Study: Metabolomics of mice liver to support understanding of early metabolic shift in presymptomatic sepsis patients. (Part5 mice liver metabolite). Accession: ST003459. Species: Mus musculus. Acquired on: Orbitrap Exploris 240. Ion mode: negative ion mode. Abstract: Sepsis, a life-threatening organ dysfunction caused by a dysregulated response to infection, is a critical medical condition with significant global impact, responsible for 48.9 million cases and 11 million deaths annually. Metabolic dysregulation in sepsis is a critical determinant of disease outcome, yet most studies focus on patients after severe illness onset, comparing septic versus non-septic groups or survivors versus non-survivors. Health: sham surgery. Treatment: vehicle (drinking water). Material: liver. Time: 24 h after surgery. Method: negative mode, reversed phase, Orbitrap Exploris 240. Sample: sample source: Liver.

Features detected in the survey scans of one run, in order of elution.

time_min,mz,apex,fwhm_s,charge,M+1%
5.38,390.955,5.2e4,3,-,-
5.39,292.167,1.8e5,3,-,-
5.39,245.114,1.5e5,3,-,-
5.39,243.890,4.3e4,8,-,-
5.40,180.900,2.8e5,10,-,-
5.40,326.830,1.4e5,10,1,14
5.40,378.134,7.1e4,3,-,-
5.41,453.787,4.8e4,12,-,-
5.41,141.868,4.7e4,10,-,-
5.42,144.067,2.4e5,3,-,-
5.42,221.842,1.6e5,9,-,-
5.42,389.984,1.6e5,3,-,-
5.42,391.982,9.4e4,3,-,-
5.42,161.850,9.1e4,8,-,-
5.42,257.819,8.9e4,9,-,-
5.42,410.042,8.2e4,3,-,-
5.42,288.989,7.2e4,3,-,-
5.42,223.902,6.9e4,8,-,-
5.42,213.915,5.9e4,10,-,-
5.42,248.904,5.7e4,10,-,-
5.42,233.861,4.7e4,8,-,-
5.42,365.044,4.4e4,3,-,-
5.43,207.837,2.6e5,9,-,-
5.43,229.874,2.5e5,10,-,-
5.43,205.840,2.5e5,9,-,-
5.43,219.845,2.3e5,10,-,-
5.43,233.097,2.2e5,3,-,-
5.43,357.961,1.4e5,3,-,-
5.43,170.833,1.3e5,10,-,-
5.43,163.847,1.2e5,8,-,-
5.43,167.928,1.1e5,10,-,-
5.43,400.013,1.0e5,3,-,-
5.43,321.985,9.9e4,3,-,-
5.43,255.822,9.5e4,9,-,-
5.43,359.958,8.6e4,3,-,-
5.43,197.808,8.3e4,8,-,-
5.43,219.863,8.1e4,8,-,-
5.43,332.014,6.8e4,3,-,-
5.43,129.867,6.8e4,9,-,-
5.43,195.811,6.6e4,8,-,-
5.43,238.875,6.2e4,8,-,-
5.43,201.889,6.1e4,8,-,-
5.43,265.851,5.7e4,9,-,-
5.43,228.846,5.4e4,8,-,-
5.43,199.805,4.9e4,8,-,-
5.43,153.913,4.8e4,8,-,-
5.43,293.885,4.3e4,8,-,-
5.45,183.848,2.3e5,10,-,-
5.45,168.836,8.8e4,10,-,-
5.45,441.053,7.7e4,2,-,-
5.45,389.187,7.4e4,3,-,-
5.45,275.880,5.5e4,8,-,-
5.45,451.082,5.2e4,3,-,-
5.45,207.976,5.1e4,26,-,-
5.46,185.845,1.3e5,10,-,-
5.46,238.858,1.2e5,10,-,-
5.46,189.858,1.2e5,10,-,-
5.46,248.887,9.8e4,10,-,-
5.46,193.877,9.4e4,10,-,-
5.46,231.871,9.4e4,10,-,-
5.46,149.887,8.3e4,10,-,-
5.47,197.902,1.5e5,10,-,-
5.47,258.146,5.4e4,3,-,-
5.47,316.801,4.5e4,9,-,-
5.48,211.918,1.9e5,9,-,-
5.48,123.902,1.0e5,26,-,-
5.48,209.834,8.3e4,8,-,-
5.48,148.879,6.9e4,11,-,-
5.50,286.177,2.1e5,3,-,-
5.50,296.987,1.7e5,3,-,-
5.50,385.032,1.4e5,3,-,-
5.50,232.931,1.4e5,9,-,-
5.50,431.037,1.0e5,3,-,-
5.50,330.022,9.8e4,3,-,-
5.50,360.177,8.7e4,3,-,-
5.50,298.984,8.6e4,3,-,-
5.50,430.210,5.9e4,3,-,-
5.50,334.960,5.8e4,4,-,-
5.50,434.980,5.3e4,3,-,-
5.50,375.003,4.9e4,3,-,-
5.50,609.913,4.5e4,3,-,-
5.51,217.119,3.1e5,3,-,-
5.51,442.173,2.9e5,3,-,-
5.51,512.156,2.5e5,3,-,-
5.51,363.050,2.2e5,3,-,-
5.51,326.060,2.1e5,3,-,-
5.51,513.163,2.1e5,3,-,-
5.51,386.040,1.9e5,3,-,-
5.51,359.055,1.8e5,3,-,-
5.51,321.001,1.8e5,3,-,-
5.51,376.011,1.8e5,3,-,-
5.51,662.158,1.5e5,3,-,-
5.51,436.136,1.5e5,3,-,-
5.51,331.030,1.4e5,3,-,-
5.51,263.026,1.4e5,3,-,-
5.51,480.145,1.1e5,2,-,-
5.51,315.049,1.1e5,3,-,-
5.51,188.941,1.1e5,8,-,-
5.51,392.113,1.1e5,3,-,-
5.51,154.089,1.0e5,3,-,-
5.51,457.145,1.0e5,3,-,-
5.51,335.043,1.0e5,3,-,-
5.51,309.013,1.0e5,3,-,-
5.51,288.091,9.7e4,3,-,-
5.51,447.177,9.6e4,3,-,-
5.51,591.106,9.3e4,3,-,-
5.51,262.018,9.3e4,3,-,-
5.51,548.133,8.8e4,3,-,-
5.51,325.014,8.6e4,3,-,-
5.51,302.080,8.5e4,3,-,-
5.51,305.989,8.2e4,3,-,-
5.51,638.917,8.1e4,3,-,-
5.51,306.028,7.2e4,3,-,-
5.51,316.057,6.7e4,3,-,-
5.51,229.937,6.4e4,8,-,-
5.51,301.151,6.4e4,2,-,-
5.51,301.988,5.9e4,3,-,-
5.51,429.978,5.9e4,3,-,-
5.51,213.124,5.7e4,19,-,-
5.51,255.044,5.4e4,3,-,-
5.51,185.947,5.4e4,8,-,-
5.51,175.942,5.3e4,9,-,-
5.51,378.007,4.9e4,3,-,-
5.51,316.018,4.8e4,3,-,-
5.51,290.057,4.4e4,3,-,-
5.52,489.167,3.2e5,3,-,-
5.52,357.226,2.3e5,3,-,-
5.52,274.141,1.6e5,5,-,-
5.52,310.118,1.6e5,3,-,-
5.52,463.983,1.5e5,3,1,15
5.52,536.225,1.4e5,3,-,-
5.52,355.076,1.4e5,4,-,-
5.52,241.083,1.3e5,4,-,-
5.52,316.038,1.1e5,3,-,-
5.52,388.134,1.1e5,3,-,-
5.52,171.116,9.9e4,3,-,-
5.52,277.060,8.9e4,3,-,-
5.52,287.089,7.8e4,3,-,-
5.52,309.984,7.7e4,3,-,-
5.52,240.109,7.1e4,3,-,-
5.52,322.998,7.0e4,3,-,-
5.52,312.115,6.2e4,2,-,-
5.52,361.071,4.6e4,3,-,-
5.52,189.940,4.4e4,7,-,-
5.52,334.035,4.2e4,3,-,-
5.54,375.188,6.5e4,3,-,-
5.54,563.243,6.3e4,3,-,-
5.54,388.172,5.4e4,3,-,-
5.54,346.162,5.3e4,3,-,-
5.54,316.151,4.3e4,3,-,-
5.55,550.111,2.1e5,2,-,-
5.55,426.089,1.5e5,2,-,-
5.55,320.173,1.4e5,3,-,-
5.55,392.128,1.1e5,3,-,-
5.55,435.112,1.0e5,3,-,-
5.55,504.106,1.0e5,3,-,-
5.55,427.096,7.7e4,3,-,-
5.55,434.122,6.4e4,3,-,-
5.55,665.830,5.4e4,3,-,-
5.56,102.949,3.2e5,7,-,-
5.56,371.266,1.6e5,3,-,-
5.56,351.005,1.4e5,3,-,-
5.56,117.056,1.2e5,3,-,-
5.56,453.170,9.4e4,3,-,-
5.56,253.968,9.2e4,3,-,-
5.56,143.935,8.7e4,20,-,-
5.56,316.964,7.8e4,3,-,-
5.56,157.931,6.1e4,7,-,-
5.56,143.952,4.9e4,7,-,-
5.57,467.933,3.3e5,3,1,29
5.57,419.046,2.8e5,3,-,-
5.57,426.073,2.6e5,3,-,-
5.57,496.055,2.5e5,3,-,-
5.57,497.062,2.0e5,3,-,-
5.57,661.135,1.8e5,3,-,-
5.57,391.184,1.7e5,3,-,-
5.57,318.010,1.7e5,3,-,-
5.57,147.045,1.7e5,3,-,-
5.57,254.976,1.5e5,4,-,-
5.57,377.989,1.5e5,4,-,-
5.57,312.951,1.5e5,4,-,-
5.57,367.961,1.5e5,4,1,12
5.57,455.933,1.5e5,4,-,-
5.57,355.000,1.3e5,4,-,-
5.57,322.980,1.2e5,4,-,-
5.57,420.035,1.1e5,3,-,-
5.57,575.006,1.1e5,3,-,-
5.57,472.078,1.0e5,3,-,-
5.57,374.049,1.0e5,3,-,-
5.57,326.993,9.5e4,3,-,-
5.57,280.041,9.5e4,3,-,-
5.57,306.999,8.4e4,4,-,-
5.57,302.172,8.1e4,2,-,-
5.57,232.059,8.1e4,3,-,-
5.57,441.046,7.9e4,3,-,-
5.57,532.032,7.4e4,3,-,-
5.57,297.939,7.4e4,3,-,-
5.57,314.948,7.4e4,3,-,-
5.57,297.978,7.0e4,3,-,-
5.57,421.927,6.7e4,3,-,-
